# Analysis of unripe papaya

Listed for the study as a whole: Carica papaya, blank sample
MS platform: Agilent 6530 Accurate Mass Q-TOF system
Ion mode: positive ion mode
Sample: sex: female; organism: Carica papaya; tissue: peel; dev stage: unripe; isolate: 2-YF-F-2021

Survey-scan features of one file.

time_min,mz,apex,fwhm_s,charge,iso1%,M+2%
4.33,159.969,1.5e3,9,-,-,-
4.34,156.969,1.4e3,7,-,-,-
4.34,133.067,1.3e3,19,-,-,-
4.35,100.931,1.4e3,2,-,-,-
4.36,99.928,1.2e3,16,-,-,-
4.38,172.972,1.4e3,4,-,-,-
4.39,100.938,1.5e3,2,-,-,-
4.42,139.965,1.5e3,9,-,-,-
4.42,98.981,2.3e3,10,-,-,-
4.43,176.930,2.5e3,105,-,-,-
4.47,142.963,2.0e3,16,-,-,-
4.47,182.980,2.8e3,2,-,-,-
4.50,186.962,2.0e3,13,-,-,-
4.50,100.934,1.9e3,11,-,-,-
4.50,172.973,1.6e3,11,-,-,-
4.52,694.143,1.2e3,18,-,-,-
4.52,175.018,1.7e3,11,-,-,-
4.52,139.969,1.7e3,5,-,-,-
4.52,159.969,1.6e3,8,-,-,-
4.54,140.955,2.6e3,13,-,-,-
4.55,98.980,1.8e3,3,-,-,-
4.56,191.955,1.4e3,3,-,-,-
4.57,112.957,2.5e3,39,-,-,-
4.57,249.995,1.9e3,19,-,-,-
4.58,142.962,2.0e3,22,-,-,-
4.58,139.965,1.6e3,6,-,-,-
4.59,193.044,1.2e3,2,-,-,-
4.59,143.960,1.2e3,7,-,-,-
4.59,191.953,1.2e3,1,-,-,-
4.59,959.964,1.8e3,20,-,-,-
4.60,99.928,1.4e3,9,-,-,-
4.61,159.966,1.4e3,3,-,-,-
4.65,154.967,1.2e3,16,-,-,-
4.66,176.932,2.0e3,3,-,-,-
4.66,102.012,1.2e3,9,-,-,-
4.66,116.978,1.7e3,7,-,-,-
4.66,159.966,1.3e3,2,-,-,-
4.67,100.938,1.3e3,2,-,-,-
4.67,176.027,1.4e3,2,-,-,-
4.68,172.976,1.4e3,1,-,-,-
